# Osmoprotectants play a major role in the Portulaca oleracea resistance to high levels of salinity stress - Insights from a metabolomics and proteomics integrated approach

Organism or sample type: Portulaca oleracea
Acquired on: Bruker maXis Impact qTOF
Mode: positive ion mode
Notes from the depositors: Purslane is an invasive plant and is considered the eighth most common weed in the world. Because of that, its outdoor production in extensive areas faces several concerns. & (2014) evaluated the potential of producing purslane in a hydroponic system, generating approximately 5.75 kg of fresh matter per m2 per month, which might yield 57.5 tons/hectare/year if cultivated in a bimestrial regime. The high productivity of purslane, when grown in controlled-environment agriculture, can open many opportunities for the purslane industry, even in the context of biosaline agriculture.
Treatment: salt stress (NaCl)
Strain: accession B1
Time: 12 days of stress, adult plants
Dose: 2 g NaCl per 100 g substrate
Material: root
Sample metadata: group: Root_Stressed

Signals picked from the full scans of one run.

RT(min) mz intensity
6.09 722.514 7.6e2
6.09 913.999 7.6e2
6.09 867.624 8.5e2
6.09 1042.247 7.7e2
6.09 299.873 7.4e2
6.10 545.508 1.3e3
6.10 415.274 7.8e2
6.11 601.475 1.5e3
6.11 720.592 8.9e2
6.11 699.549 8.9e2
6.11 452.394 8.4e2
6.12 810.082 7.9e2
6.13 297.878 1.2e3
6.13 1013.225 9.4e2
6.13 306.894 8.3e2
6.14 380.426 1.1e3
6.14 546.512 8.5e2
6.14 634.490 1.3e3
6.14 354.284 1.1e3
6.15 792.640 1.1e3
6.16 851.678 7.6e2
6.17 661.816 8.8e2
6.17 308.194 7.7e2
6.17 733.287 7.6e2
6.18 704.616 1.5e3
6.18 797.580 1.4e3
6.18 453.784 1.1e3
6.18 867.621 9.3e2
6.19 413.378 1.5e3
6.19 850.674 1.2e3
6.19 451.359 1.0e3
6.19 913.328 9.2e2
6.19 395.426 1.4e3
6.19 682.635 1.2e3
6.19 720.591 9.2e2
6.19 299.259 8.0e2
6.20 435.418 1.4e3
6.20 435.363 8.0e2
6.20 452.394 7.3e2
6.21 430.413 1.1e3
6.21 932.677 8.8e2
6.21 415.270 7.4e2
6.22 411.398 1.3e3
6.22 1071.267 9.6e2
6.22 360.325 9.2e2
6.22 1100.290 9.0e2
6.22 567.436 8.0e2
6.22 359.319 7.4e2
6.23 720.189 1.0e3
6.23 377.328 9.7e2
6.23 362.867 7.6e2
6.23 1010.733 7.4e2
6.24 809.579 9.9e2
6.24 855.622 1.1e3
6.24 913.997 8.6e2
6.24 367.114 7.6e2
6.24 577.518 7.6e2
6.25 642.802 9.4e2
6.25 662.149 7.4e2
6.26 910.676 1.3e3
6.26 612.556 1.2e3
6.27 489.808 9.0e2
6.27 718.780 8.9e2
6.27 453.787 8.4e2
6.27 952.026 7.9e2
6.28 896.707 1.4e3
6.28 836.610 1.1e3
6.28 874.726 1.0e3
6.28 1013.227 9.9e2
6.28 512.417 7.6e2
6.29 751.535 9.0e2
6.29 962.684 7.4e2
6.29 495.478 1.1e3
6.29 855.954 9.1e2
6.29 308.194 9.1e2
6.29 739.872 8.6e2
6.29 550.627 8.4e2
6.30 839.099 7.8e2
6.31 353.267 1.5e3
6.31 778.233 1.1e3
6.31 896.642 1.0e3
6.32 700.844 1.1e3
6.32 855.286 8.7e2
6.32 433.333 8.0e2
6.32 432.281 7.7e2
6.33 300.896 1.2e3
6.33 1042.747 9.0e2
6.33 972.038 7.7e2
6.33 913.327 7.6e2
6.34 809.579 8.6e2
6.34 367.113 7.8e2
6.34 817.262 1.0e3
6.34 468.389 9.9e2
6.34 496.420 8.6e2
6.35 984.204 8.1e2
6.36 324.152 1.3e3
6.37 345.135 1.3e3
6.38 751.535 9.6e2
6.38 722.516 7.6e2
6.39 424.363 9.5e2
6.39 894.985 9.2e2
6.39 330.175 8.8e2
6.39 300.928 8.5e2
6.39 855.957 7.9e2
6.39 893.982 7.4e2
6.40 328.204 8.1e2
6.41 925.663 1.1e3
6.41 784.584 8.9e2
6.41 933.682 7.4e2
6.42 838.599 9.7e2
6.42 377.326 7.4e2
6.43 1521.978 1.1e3
6.43 894.652 9.9e2
6.44 780.557 1.0e3
6.44 345.137 1.0e3
6.44 681.494 9.6e2
6.44 295.300 7.5e2
6.45 700.509 9.5e2
6.45 483.345 9.1e2
6.46 431.242 1.1e3
6.46 778.568 1.0e3
6.46 932.675 9.7e2
6.47 810.079 7.3e2
6.48 1010.735 7.6e2
6.49 777.897 1.1e3
6.49 781.059 1.0e3
6.49 468.388 8.2e2
6.49 362.866 1.0e3
6.49 896.641 9.0e2
6.50 299.259 8.9e2
6.50 680.481 7.3e2
6.51 681.162 9.8e2
6.51 359.316 9.5e2
6.51 549.406 9.3e2
6.52 406.330 1.0e3
6.53 661.814 1.1e3
6.53 642.801 9.7e2
6.53 955.185 9.4e2
6.54 718.778 1.2e3
6.54 1041.744 8.7e2
6.54 802.633 8.3e2
6.54 855.288 9.3e2
6.54 1521.968 8.2e2
6.54 952.022 7.8e2
6.54 316.869 7.5e2
6.55 471.796 1.0e3
6.55 1012.723 1.0e3
6.55 810.082 7.6e2
6.56 461.363 1.2e3
6.56 954.684 7.8e2
6.58 719.856 1.1e3
6.58 571.391 8.5e2
6.58 433.329 7.3e2
6.59 991.388 7.7e2
6.60 495.831 1.0e3
6.60 816.592 8.9e2
6.60 913.997 8.0e2
6.60 511.472 7.6e2
6.60 856.292 7.6e2
6.61 664.467 9.8e2
6.61 1042.250 7.8e2
6.62 486.307 1.1e3
6.62 424.363 9.4e2
6.62 661.503 7.6e2
6.62 817.263 7.3e2
6.63 360.324 9.7e2
6.63 297.878 9.4e2
6.63 1070.772 8.1e2
6.63 526.432 8.1e2
6.64 971.706 1.1e3
6.64 540.390 1.1e3
6.64 354.284 1.1e3
6.64 438.378 1.0e3
6.64 925.664 8.9e2
6.64 835.941 7.5e2
6.65 565.423 9.4e2
6.66 639.576 1.5e3
6.66 315.156 1.1e3
6.66 341.305 1.1e3
6.66 549.484 8.6e2
6.66 550.629 8.5e2
6.66 509.848 8.1e2
6.67 644.531 1.2e3
6.67 436.278 1.1e3
6.68 471.794 1.1e3
6.68 983.704 8.8e2
6.68 684.204 8.0e2
6.68 972.042 7.8e2
6.68 570.458 7.6e2
6.68 991.053 7.4e2
6.69 913.328 1.0e3
6.70 933.346 1.0e3
6.70 368.426 8.8e2
6.70 362.866 8.1e2
6.70 809.579 7.8e2
6.70 503.438 7.3e2
6.71 855.957 9.4e2
6.71 1012.724 7.2e2
6.74 344.228 1.3e3
6.74 699.548 9.5e2
